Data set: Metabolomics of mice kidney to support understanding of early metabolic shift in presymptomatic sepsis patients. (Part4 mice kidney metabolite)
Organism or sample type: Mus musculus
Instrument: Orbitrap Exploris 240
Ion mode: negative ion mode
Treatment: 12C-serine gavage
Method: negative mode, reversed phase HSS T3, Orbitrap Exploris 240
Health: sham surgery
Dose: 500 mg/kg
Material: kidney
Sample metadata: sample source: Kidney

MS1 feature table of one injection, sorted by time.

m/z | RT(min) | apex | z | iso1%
520.218 | 6.54 | 1.4e5 | - | -
547.237 | 6.54 | 1.0e5 | - | -
137.024 | 6.54 | 9.7e4 | - | -
399.166 | 6.54 | 9.3e4 | - | -
671.343 | 6.54 | 8.9e4 | 2 | 56
364.188 | 6.54 | 8.4e4 | - | -
484.242 | 6.54 | 7.4e4 | - | -
443.251 | 6.54 | 4.8e4 | - | -
358.198 | 6.55 | 3.4e5 | - | -
655.415 | 6.55 | 3.0e5 | 1 | 36
489.236 | 6.55 | 2.4e5 | - | -
785.897 | 6.55 | 1.2e5 | 2 | 69
433.133 | 6.55 | 1.2e5 | - | -
457.192 | 6.56 | 8.8e4 | - | -
780.916 | 6.56 | 7.5e4 | 2 | 112
529.249 | 6.56 | 6.2e4 | - | -
515.234 | 6.56 | 6.1e4 | - | -
408.178 | 6.56 | 6.0e4 | - | -
403.199 | 6.56 | 5.4e4 | - | -
189.077 | 6.56 | 4.7e4 | - | -
145.051 | 6.56 | 4.6e4 | - | -
330.203 | 6.58 | 3.3e5 | 1 | 17
254.103 | 6.58 | 2.2e5 | - | -
444.196 | 6.58 | 1.5e5 | - | -
430.181 | 6.58 | 1.4e5 | - | -
599.197 | 6.58 | 1.2e5 | - | -
422.193 | 6.58 | 1.1e5 | - | -
663.811 | 6.58 | 6.2e4 | 2 | 76
405.214 | 6.58 | 4.7e4 | - | -
275.023 | 6.59 | 1.3e5 | - | -
431.215 | 6.59 | 1.2e5 | - | -
692.400 | 6.59 | 1.2e5 | - | -
571.314 | 6.59 | 1.2e5 | - | -
470.310 | 6.59 | 8.7e4 | - | -
406.197 | 6.59 | 5.0e4 | - | -
335.064 | 6.59 | 5.0e4 | - | -
357.164 | 6.60 | 3.0e5 | - | -
576.239 | 6.60 | 2.6e5 | 1 | 36
544.372 | 6.60 | 2.6e5 | - | -
588.398 | 6.60 | 2.5e5 | - | -
343.096 | 6.60 | 2.4e5 | - | -
311.159 | 6.60 | 2.3e5 | - | -
458.212 | 6.60 | 2.3e5 | 1 | 24
380.196 | 6.60 | 2.1e5 | - | -
368.036 | 6.60 | 1.9e5 | - | -
414.186 | 6.60 | 1.8e5 | - | -
379.146 | 6.60 | 1.3e5 | - | -
333.068 | 6.60 | 1.3e5 | - | -
345.096 | 6.60 | 1.3e5 | - | -
369.044 | 6.60 | 1.3e5 | - | -
342.088 | 6.60 | 1.2e5 | - | -
386.099 | 6.60 | 1.2e5 | - | -
695.793 | 6.60 | 1.2e5 | 2 | 81
370.033 | 6.60 | 1.1e5 | - | -
384.099 | 6.60 | 9.8e4 | - | -
390.224 | 6.60 | 9.7e4 | - | -
415.220 | 6.60 | 8.5e4 | - | -
411.084 | 6.60 | 8.1e4 | - | -
456.081 | 6.60 | 8.0e4 | - | -
334.177 | 6.60 | 8.0e4 | - | -
279.148 | 6.60 | 7.4e4 | - | -
372.099 | 6.60 | 7.0e4 | - | -
382.192 | 6.60 | 6.6e4 | - | -
344.219 | 6.60 | 6.2e4 | - | -
489.026 | 6.60 | 6.1e4 | - | -
359.140 | 6.60 | 6.0e4 | - | -
328.149 | 6.60 | 5.9e4 | - | -
347.092 | 6.60 | 5.5e4 | - | -
371.041 | 6.60 | 5.4e4 | - | -
531.230 | 6.60 | 4.8e4 | - | -
739.449 | 6.60 | 4.8e4 | - | -
616.314 | 6.61 | 2.7e5 | - | -
710.855 | 6.61 | 2.2e5 | 2 | 54
392.219 | 6.61 | 1.3e5 | - | -
444.226 | 6.61 | 1.2e5 | - | -
580.230 | 6.61 | 1.0e5 | - | -
366.146 | 6.61 | 9.2e4 | - | -
400.170 | 6.61 | 7.8e4 | - | -
667.284 | 6.61 | 7.7e4 | - | -
380.182 | 6.61 | 7.4e4 | - | -
725.316 | 6.61 | 7.1e4 | - | -
370.153 | 6.61 | 6.9e4 | - | -
615.408 | 6.61 | 6.7e4 | - | -
423.201 | 6.61 | 6.5e4 | - | -
448.170 | 6.61 | 5.6e4 | - | -
333.113 | 6.62 | 3.4e5 | - | -
399.273 | 6.62 | 2.6e5 | 1 | 25
189.113 | 6.62 | 1.4e5 | - | -
431.251 | 6.62 | 1.1e5 | - | -
185.028 | 6.62 | 9.8e4 | - | -
714.880 | 6.62 | 9.6e4 | - | -
501.218 | 6.62 | 9.5e4 | - | -
447.106 | 6.62 | 9.5e4 | - | -
387.225 | 6.62 | 8.7e4 | - | -
436.246 | 6.62 | 8.6e4 | - | -
486.258 | 6.62 | 5.8e4 | - | -
783.423 | 6.63 | 3.2e5 | - | -
732.427 | 6.63 | 2.8e5 | - | -
715.436 | 6.63 | 2.7e5 | - | -
669.431 | 6.63 | 2.7e5 | - | -
407.206 | 6.63 | 2.2e5 | 1 | 15
916.451 | 6.63 | 1.4e5 | 2 | 74
203.092 | 6.63 | 1.3e5 | - | -
371.230 | 6.63 | 1.3e5 | - | -
417.235 | 6.63 | 1.3e5 | - | -
74.025 | 6.63 | 1.3e5 | - | -
728.414 | 6.63 | 1.2e5 | - | -
434.226 | 6.63 | 1.1e5 | - | -
336.989 | 6.63 | 7.9e4 | - | -
601.321 | 6.63 | 7.8e4 | - | -
375.131 | 6.64 | 3.1e5 | - | -
421.137 | 6.64 | 2.9e5 | - | -
411.108 | 6.64 | 2.8e5 | - | -
357.214 | 6.64 | 1.9e5 | - | -
438.127 | 6.64 | 1.9e5 | - | -
590.244 | 6.64 | 1.6e5 | 1 | 25
512.229 | 6.64 | 1.4e5 | - | -
421.209 | 6.64 | 1.3e5 | - | -
344.165 | 6.64 | 1.3e5 | - | -
255.089 | 6.64 | 1.3e5 | - | -
605.832 | 6.64 | 1.1e5 | 2 | 48
413.104 | 6.64 | 9.8e4 | - | -
539.247 | 6.64 | 9.6e4 | - | -
522.257 | 6.64 | 7.7e4 | - | -
229.119 | 6.64 | 6.7e4 | - | -
459.246 | 6.64 | 4.6e4 | - | -
404.193 | 6.66 | 3.4e5 | - | -
430.181 | 6.66 | 2.1e5 | - | -
159.066 | 6.66 | 2.0e5 | - | -
326.209 | 6.66 | 1.7e5 | - | -
357.178 | 6.66 | 1.1e5 | - | -
471.207 | 6.66 | 9.4e4 | - | -
279.084 | 6.66 | 8.3e4 | - | -
488.273 | 6.66 | 7.3e4 | - | -
435.226 | 6.66 | 5.2e4 | - | -
380.230 | 6.66 | 4.8e4 | - | -
241.119 | 6.67 | 1.5e5 | - | -
314.209 | 6.67 | 1.3e5 | - | -
360.214 | 6.67 | 1.2e5 | - | -
350.185 | 6.67 | 1.0e5 | - | -
428.201 | 6.67 | 8.4e4 | - | -
429.236 | 6.67 | 7.3e4 | - | -
443.251 | 6.67 | 7.2e4 | - | -
904.960 | 6.67 | 7.0e4 | 2 | 155
545.276 | 6.67 | 6.6e4 | - | -
445.230 | 6.67 | 5.8e4 | - | -
373.188 | 6.67 | 5.2e4 | - | -
895.466 | 6.67 | 4.7e4 | - | -
344.183 | 6.68 | 2.3e5 | - | -
456.283 | 6.68 | 1.5e5 | - | -
392.183 | 6.68 | 1.2e5 | 1 | 36
769.889 | 6.68 | 8.7e4 | - | -
376.070 | 6.68 | 5.5e4 | - | -
335.023 | 6.68 | 5.4e4 | - | -
311.159 | 6.69 | 3.2e5 | - | -
576.239 | 6.69 | 2.9e5 | - | -
343.096 | 6.69 | 2.5e5 | - | -
368.036 | 6.69 | 1.9e5 | - | -
379.146 | 6.69 | 1.7e5 | - | -
333.068 | 6.69 | 1.7e5 | - | -
414.167 | 6.69 | 1.5e5 | - | -
436.111 | 6.69 | 1.3e5 | - | -
345.096 | 6.69 | 1.3e5 | - | -
386.099 | 6.69 | 1.2e5 | - | -
384.099 | 6.69 | 1.2e5 | - | -
370.033 | 6.69 | 1.2e5 | - | -
754.375 | 6.69 | 1.1e5 | - | -
558.387 | 6.69 | 1.1e5 | - | -
342.088 | 6.69 | 1.1e5 | - | -
244.169 | 6.69 | 1.0e5 | - | -
369.044 | 6.69 | 1.0e5 | - | -
293.114 | 6.69 | 1.0e5 | - | -
394.198 | 6.69 | 1.0e5 | - | -
411.086 | 6.69 | 9.5e4 | - | -
279.148 | 6.69 | 9.2e4 | - | -
401.071 | 6.69 | 7.7e4 | - | -
875.453 | 6.69 | 7.4e4 | 2 | 102
287.179 | 6.69 | 6.1e4 | - | -
433.257 | 6.69 | 6.0e4 | - | -
487.108 | 6.70 | 2.8e5 | 1 | 14
444.196 | 6.70 | 2.4e5 | - | -
409.092 | 6.70 | 2.2e5 | - | -
261.124 | 6.70 | 2.2e5 | - | -
574.382 | 6.70 | 2.2e5 | - | -
373.115 | 6.70 | 2.0e5 | - | -
539.291 | 6.70 | 1.9e5 | - | -
259.028 | 6.70 | 1.5e5 | - | -
283.084 | 6.70 | 1.3e5 | - | -
419.121 | 6.70 | 1.1e5 | - | -
458.262 | 6.70 | 1.1e5 | - | -
791.906 | 6.70 | 1.0e5 | 2 | 102
112.988 | 6.70 | 7.2e4 | - | -
572.255 | 6.70 | 6.4e4 | - | -
428.251 | 6.71 | 1.9e5 | - | -
334.123 | 6.71 | 1.6e5 | - | -
317.124 | 6.71 | 1.5e5 | - | -
530.247 | 6.71 | 1.4e5 | - | -
231.077 | 6.71 | 1.4e5 | - | -
503.179 | 6.71 | 1.3e5 | - | -
572.306 | 6.71 | 1.0e5 | - | -
321.156 | 6.71 | 9.9e4 | - | -
435.192 | 6.71 | 5.1e4 | - | -
373.209 | 6.72 | 2.0e5 | - | -
676.295 | 6.72 | 8.1e4 | - | -
487.200 | 6.72 | 7.5e4 | - | -
228.124 | 6.72 | 6.6e4 | - | -
542.244 | 6.72 | 4.8e4 | - | -
685.389 | 6.73 | 2.1e5 | 1 | 36
239.093 | 6.73 | 2.0e5 | - | -
285.171 | 6.73 | 1.4e5 | - | -
518.335 | 6.73 | 1.2e5 | - | -
415.220 | 6.73 | 1.2e5 | - | -
797.417 | 6.73 | 9.7e4 | 1 | 38
225.008 | 6.73 | 8.6e4 | - | -
573.326 | 6.73 | 7.6e4 | - | -
405.251 | 6.73 | 7.4e4 | - | -
131.071 | 6.73 | 7.1e4 | - | -
414.215 | 6.73 | 5.4e4 | - | -
259.130 | 6.74 | 2.9e5 | - | -
350.172 | 6.74 | 2.9e5 | - | -
364.188 | 6.74 | 2.3e5 | 1 | 23
371.230 | 6.74 | 2.2e5 | - | -
642.282 | 6.74 | 1.1e5 | - | -
732.842 | 6.74 | 7.0e4 | 2 | 53
478.181 | 6.74 | 6.2e4 | - | -
384.156 | 6.74 | 6.2e4 | - | -
384.250 | 6.74 | 6.1e4 | - | -
442.267 | 6.74 | 4.8e4 | - | -
334.177 | 6.76 | 2.5e5 | - | -
414.180 | 6.76 | 2.0e5 | - | -
492.197 | 6.76 | 2.0e5 | 1 | 27
401.241 | 6.76 | 1.1e5 | 1 | 24
207.012 | 6.76 | 9.7e4 | - | -
357.128 | 6.76 | 9.6e4 | - | -
374.222 | 6.76 | 9.0e4 | - | -
424.209 | 6.76 | 8.7e4 | - | -
403.200 | 6.76 | 8.2e4 | - | -
452.238 | 6.76 | 7.3e4 | - | -
158.082 | 6.76 | 6.7e4 | - | -
215.092 | 6.76 | 6.2e4 | - | -
378.203 | 6.76 | 6.0e4 | - | -
448.170 | 6.76 | 5.7e4 | - | -
486.257 | 6.76 | 5.2e4 | - | -
441.198 | 6.76 | 4.9e4 | - | -
412.049 | 6.77 | 3.1e5 | - | -
391.149 | 6.77 | 2.2e5 | - | -
345.143 | 6.77 | 1.4e5 | - | -
377.081 | 6.77 | 1.4e5 | - | -
414.046 | 6.77 | 1.1e5 | - | -
402.021 | 6.77 | 9.9e4 | - | -
521.298 | 6.77 | 9.8e4 | - | -
194.046 | 6.77 | 9.6e4 | - | -
656.367 | 6.77 | 8.7e4 | - | -
687.351 | 6.77 | 8.0e4 | - | -
478.212 | 6.77 | 8.0e4 | - | -
389.186 | 6.77 | 6.6e4 | - | -
537.187 | 6.77 | 6.6e4 | - | -
479.215 | 6.77 | 6.5e4 | - | -
379.081 | 6.77 | 6.4e4 | - | -
168.989 | 6.77 | 6.4e4 | - | -
404.018 | 6.77 | 6.1e4 | - | -
372.214 | 6.77 | 5.6e4 | - | -
418.084 | 6.77 | 5.1e4 | - | -
615.203 | 6.77 | 4.5e4 | - | -
628.245 | 6.78 | 3.3e5 | - | -
550.229 | 6.78 | 2.4e5 | - | -
560.258 | 6.78 | 1.5e5 | - | -
685.425 | 6.78 | 1.5e5 | - | -
159.066 | 6.78 | 1.3e5 | - | -
577.248 | 6.78 | 1.3e5 | - | -
455.207 | 6.78 | 1.3e5 | - | -
612.338 | 6.78 | 1.1e5 | - | -
474.186 | 6.78 | 1.0e5 | - | -
600.232 | 6.78 | 1.0e5 | - | -
552.226 | 6.78 | 9.5e4 | - | -
792.417 | 6.78 | 9.5e4 | - | -
307.130 | 6.78 | 8.9e4 | - | -
115.076 | 6.78 | 8.5e4 | - | -
573.235 | 6.78 | 8.3e4 | - | -
522.216 | 6.78 | 7.7e4 | - | -
367.052 | 6.78 | 5.9e4 | - | -
151.040 | 6.78 | 5.3e4 | - | -
333.008 | 6.79 | 2.5e5 | - | -
533.223 | 6.79 | 2.4e5 | - | -
321.095 | 6.79 | 1.2e5 | - | -
465.235 | 6.79 | 1.0e5 | - | -
482.226 | 6.79 | 9.6e4 | - | -
677.424 | 6.79 | 9.4e4 | - | -
370.035 | 6.79 | 8.7e4 | - | -
528.316 | 6.79 | 8.4e4 | - | -
812.489 | 6.79 | 7.6e4 | - | -
903.469 | 6.79 | 7.4e4 | 2 | 69
419.230 | 6.79 | 6.9e4 | - | -
603.281 | 6.79 | 6.6e4 | - | -
692.374 | 6.79 | 4.8e4 | - | -
498.341 | 6.79 | 4.7e4 | - | -
399.261 | 6.80 | 3.0e5 | 1 | 22
462.257 | 6.80 | 2.5e5 | 1 | 18
314.172 | 6.80 | 1.8e5 | - | -
780.888 | 6.80 | 1.5e5 | 2 | 78
344.219 | 6.80 | 9.9e4 | - | -
540.771 | 6.80 | 8.8e4 | - | -
458.244 | 6.80 | 8.7e4 | - | -
179.035 | 6.80 | 7.0e4 | - | -
428.165 | 6.80 | 6.6e4 | - | -
496.314 | 6.80 | 6.6e4 | - | -
586.270 | 6.80 | 5.2e4 | - | -
472.278 | 6.80 | 4.6e4 | - | -
514.288 | 6.80 | 4.6e4 | - | -
364.201 | 6.81 | 3.3e5 | 1 | 17
391.220 | 6.81 | 2.3e5 | - | -
378.167 | 6.81 | 1.4e5 | - | -
529.249 | 6.81 | 1.0e5 | - | -
798.913 | 6.81 | 6.6e4 | 2 | 136
506.212 | 6.81 | 6.3e4 | - | -
461.089 | 6.81 | 5.6e4 | - | -
392.219 | 6.82 | 2.8e5 | 1 | 20
503.252 | 6.82 | 1.6e5 | - | -
544.262 | 6.82 | 1.3e5 | - | -
837.458 | 6.82 | 1.1e5 | 2 | 98
180.067 | 6.82 | 1.0e5 | - | -
485.223 | 6.82 | 8.3e4 | - | -
407.206 | 6.82 | 6.0e4 | - | -
493.231 | 6.82 | 5.4e4 | - | -
271.064 | 6.82 | 5.3e4 | - | -
606.388 | 6.83 | 2.4e5 | 1 | 39
171.103 | 6.83 | 1.7e5 | - | -
439.235 | 6.83 | 1.4e5 | - | -
428.201 | 6.83 | 1.3e5 | - | -
146.961 | 6.83 | 8.5e4 | - | -
236.979 | 6.83 | 7.3e4 | - | -
745.447 | 6.83 | 7.2e4 | - | -
605.300 | 6.83 | 4.7e4 | - | -
412.049 | 6.84 | 3.0e5 | 1 | 20
391.149 | 6.84 | 2.3e5 | 1 | 19
545.226 | 6.84 | 2.1e5 | 1 | 26
247.119 | 6.84 | 1.7e5 | - | -
170.082 | 6.84 | 1.6e5 | - | -
396.160 | 6.84 | 1.6e5 | - | -
467.210 | 6.84 | 1.4e5 | - | -
592.372 | 6.84 | 1.4e5 | - | -
406.084 | 6.84 | 1.1e5 | - | -
735.418 | 6.84 | 1.1e5 | - | -
709.397 | 6.84 | 1.0e5 | - | -
663.409 | 6.84 | 8.9e4 | - | -
313.132 | 6.84 | 8.9e4 | - | -
712.888 | 6.84 | 8.1e4 | 2 | 53
477.239 | 6.84 | 7.5e4 | - | -
644.207 | 6.84 | 7.0e4 | - | -
654.237 | 6.84 | 7.0e4 | - | -
418.084 | 6.84 | 6.8e4 | - | -
494.230 | 6.84 | 6.7e4 | - | -
402.020 | 6.84 | 6.2e4 | - | -
431.233 | 6.84 | 6.2e4 | - | -
570.326 | 6.84 | 5.9e4 | - | -
241.108 | 6.84 | 5.5e4 | - | -
469.207 | 6.84 | 5.4e4 | - | -
606.304 | 6.84 | 5.0e4 | - | -
420.083 | 6.84 | 5.0e4 | - | -
472.228 | 6.84 | 4.5e4 | - | -
300.193 | 6.86 | 3.2e5 | 1 | 17
401.241 | 6.86 | 2.3e5 | 1 | 17
646.349 | 6.86 | 2.1e5 | 2 | 51
230.140 | 6.86 | 1.9e5 | - | -
345.143 | 6.86 | 1.7e5 | 1 | 22
499.239 | 6.86 | 1.6e5 | - | -
578.356 | 6.86 | 1.2e5 | - | -
515.233 | 6.86 | 1.2e5 | - | -
385.246 | 6.86 | 1.2e5 | - | -
421.222 | 6.86 | 9.1e4 | - | -
414.186 | 6.86 | 8.1e4 | - | -
431.251 | 6.86 | 7.8e4 | - | -
543.316 | 6.86 | 6.9e4 | - | -
810.922 | 6.86 | 6.5e4 | 2 | 99
448.242 | 6.86 | 6.5e4 | - | -
713.338 | 6.86 | 5.7e4 | - | -
679.404 | 6.86 | 5.6e4 | - | -
415.256 | 6.87 | 2.4e5 | 1 | 22
533.294 | 6.87 | 2.2e5 | - | -
748.462 | 6.87 | 2.1e5 | - | -
529.281 | 6.87 | 1.7e5 | - | -
340.224 | 6.87 | 1.2e5 | - | -
413.130 | 6.87 | 1.1e5 | 1 | 31
384.170 | 6.87 | 8.6e4 | - | -
462.186 | 6.87 | 7.5e4 | - | -
311.943 | 6.87 | 6.2e4 | - | -
357.948 | 6.87 | 5.9e4 | - | -
367.052 | 6.87 | 5.7e4 | - | -
112.989 | 6.87 | 5.1e4 | - | -
445.068 | 6.87 | 4.8e4 | - | -
172.098 | 6.88 | 3.4e5 | - | -
516.268 | 6.88 | 3.0e5 | - | -
516.304 | 6.88 | 2.9e5 | 1 | 27
470.299 | 6.88 | 2.8e5 | 1 | 23
373.129 | 6.88 | 1.5e5 | 1 | 21
377.081 | 6.88 | 1.4e5 | 1 | 24
429.236 | 6.88 | 1.4e5 | - | -
662.374 | 6.88 | 1.3e5 | 2 | 53
167.035 | 6.88 | 1.2e5 | - | -
394.198 | 6.88 | 8.3e4 | - | -
